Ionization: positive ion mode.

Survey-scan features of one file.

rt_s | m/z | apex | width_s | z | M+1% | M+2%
235 | 614.187 | 1.2e2 | 4 | - | - | -
235 | 643.153 | 6.9e1 | 4 | - | - | -
235 | 633.152 | 4.9e1 | 3 | - | - | -
235 | 609.148 | 4.7e1 | 4 | - | - | -
236 | 515.138 | 6.6e1 | 3 | - | - | -
237 | 158.962 | 7.9e1 | 4 | - | - | -
238 | 757.220 | 8.8e1 | 4 | 1 | 24 | -
238 | 640.280 | 6.1e1 | 4 | - | - | -
239 | 596.183 | 5.2e1 | 4 | - | - | -
240 | 595.170 | 2.9e2 | 3 | - | - | -
240 | 581.161 | 9.9e1 | 4 | - | - | -
240 | 337.056 | 6.3e1 | 5 | - | - | -
240 | 128.954 | 4.2e1 | 30 | - | - | -
241 | 209.156 | 9.6e1 | 3 | - | - | -
242 | 652.811 | 8.1e1 | 3 | 2 | 71 | -
242 | 141.962 | 4.5e1 | 19 | - | - | -
243 | 565.154 | 3.9e3 | 3 | 1 | 31 | 8
243 | 245.188 | 1.9e2 | 3 | - | - | -
244 | 727.215 | 1.1e2 | 3 | 1 | 38 | -
245 | 340.078 | 5.0e2 | 3 | 1 | 26 | -
245 | 730.049 | 1.1e2 | 3 | - | - | -
245 | 731.056 | 9.8e1 | 3 | - | - | -
245 | 437.992 | 9.8e1 | 4 | - | - | -
245 | 434.020 | 6.1e1 | 4 | - | - | -
246 | 450.119 | 4.2e2 | 3 | 1 | 26 | -
247 | 449.107 | 1.8e3 | 3 | - | - | -
247 | 448.106 | 5.7e1 | 4 | - | - | -
248 | 773.192 | 4.3e1 | 3 | - | - | -
249 | 547.145 | 1.7e2 | 5 | - | - | -
249 | 618.073 | 8.2e1 | 3 | - | - | -
249 | 565.144 | 5.4e3 | 2 | - | - | -
249 | 566.162 | 2.1e3 | 4 | 1 | 24 | 6
249 | 547.153 | 2.0e2 | 4 | - | - | -
249 | 1129.318 | 9.1e1 | 3 | - | - | -
249 | 1182.230 | 7.3e1 | 3 | - | - | -
249 | 592.111 | 6.0e1 | 4 | - | - | -
249 | 619.078 | 5.8e1 | 4 | 1 | 30 | -
249 | 587.147 | 4.4e1 | 3 | - | - | -
250 | 664.076 | 6.1e1 | 4 | 1 | 52 | -
254 | 113.970 | 4.1e1 | 5 | - | - | -
255 | 235.172 | 1.2e3 | 2 | - | - | -
255 | 236.186 | 3.1e2 | 4 | 1 | 12 | -
256 | 1244.241 | 5.4e1 | 4 | 1 | 86 | -
256 | 433.116 | 3.2e2 | 4 | - | - | -
256 | 648.079 | 1.9e2 | 4 | - | - | -
256 | 617.158 | 6.3e1 | 5 | - | - | -
257 | 596.174 | 3.2e3 | 3 | 1 | 24 | 5
257 | 648.089 | 1.8e2 | 5 | - | - | -
257 | 1242.265 | 1.6e2 | 4 | 1 | 93 | -
257 | 1837.391 | 4.8e1 | 3 | - | - | -
257 | 649.087 | 1.6e2 | 5 | - | - | -
260 | 480.228 | 5.5e2 | 3 | 1 | 25 | -
261 | 158.964 | 9.6e1 | 73 | - | - | -
261 | 741.208 | 9.5e1 | 3 | - | - | -
263 | 179.074 | 6.4e1 | 2 | - | - | -
263 | 757.202 | 5.9e3 | 3 | 1 | 34 | 9
263 | 565.165 | 2.5e2 | 4 | - | - | -
265 | 626.185 | 2.3e3 | 4 | 1 | 24 | -
265 | 787.213 | 2.0e3 | 3 | 1 | 40 | 14
265 | 482.240 | 2.3e2 | 4 | 1 | 37 | -
265 | 678.095 | 1.1e2 | 4 | - | - | -
265 | 679.102 | 9.7e1 | 3 | - | - | -
267 | 579.176 | 7.3e1 | 8 | 1 | 24 | -
267 | 480.228 | 4.8e2 | 3 | - | - | -
269 | 611.166 | 1.1e2 | 4 | 1 | 50 | -
270 | 771.214 | 4.6e1 | 3 | - | - | -
270 | 113.967 | 5.7e1 | 26 | - | - | -
271 | 653.142 | 1.2e2 | 3 | - | - | -
271 | 683.149 | 6.4e2 | 3 | 1 | 32 | -
272 | 596.167 | 7.6e1 | 4 | - | - | -
272 | 128.954 | 4.2e1 | 21 | - | - | -
272 | 319.088 | 9.9e1 | 3 | 1 | 12 | -
273 | 433.117 | 6.8e2 | 4 | 1 | 26 | -
274 | 757.202 | 1.9e2 | 4 | 1 | 44 | -
275 | 158.965 | 8.9e1 | 4 | - | - | -
275 | 787.218 | 7.2e1 | 4 | 1 | 46 | 23
276 | 141.962 | 4.1e1 | 8 | - | - | -
277 | 581.155 | 8.1e1 | 3 | - | - | -
277 | 347.171 | 5.0e1 | 2 | - | - | -
278 | 339.075 | 1.9e2 | 3 | - | - | -
279 | 311.133 | 1.6e2 | 3 | - | - | -
279 | 669.175 | 1.3e2 | 4 | - | - | -
279 | 312.130 | 4.1e1 | 3 | - | - | -
279 | 503.195 | 5.5e2 | 3 | - | - | -
279 | 341.145 | 1.2e2 | 4 | - | - | -
279 | 323.134 | 1.1e2 | 4 | - | - | -
279 | 358.148 | 6.5e1 | 3 | - | - | -
279 | 593.146 | 6.4e1 | 4 | - | - | -
280 | 757.204 | 3.3e2 | 3 | 1 | 38 | -
281 | 147.045 | 2.1e2 | 3 | 1 | 13 | -
282 | 577.156 | 4.1e1 | 6 | - | - | -
283 | 463.127 | 4.8e2 | 3 | 1 | 25 | -
284 | 449.109 | 1.1e3 | 3 | 1 | 26 | -
284 | 655.187 | 4.6e1 | 3 | - | - | -
286 | 479.126 | 1.1e2 | 3 | - | - | -
289 | 130.968 | 5.8e1 | 32 | - | - | -
289 | 375.009 | 4.9e1 | 4 | - | - | -
290 | 147.046 | 1.1e2 | 4 | - | - | -
290 | 801.230 | 3.2e3 | 4 | 1 | 36 | 11
290 | 763.198 | 4.5e1 | 3 | - | - | -
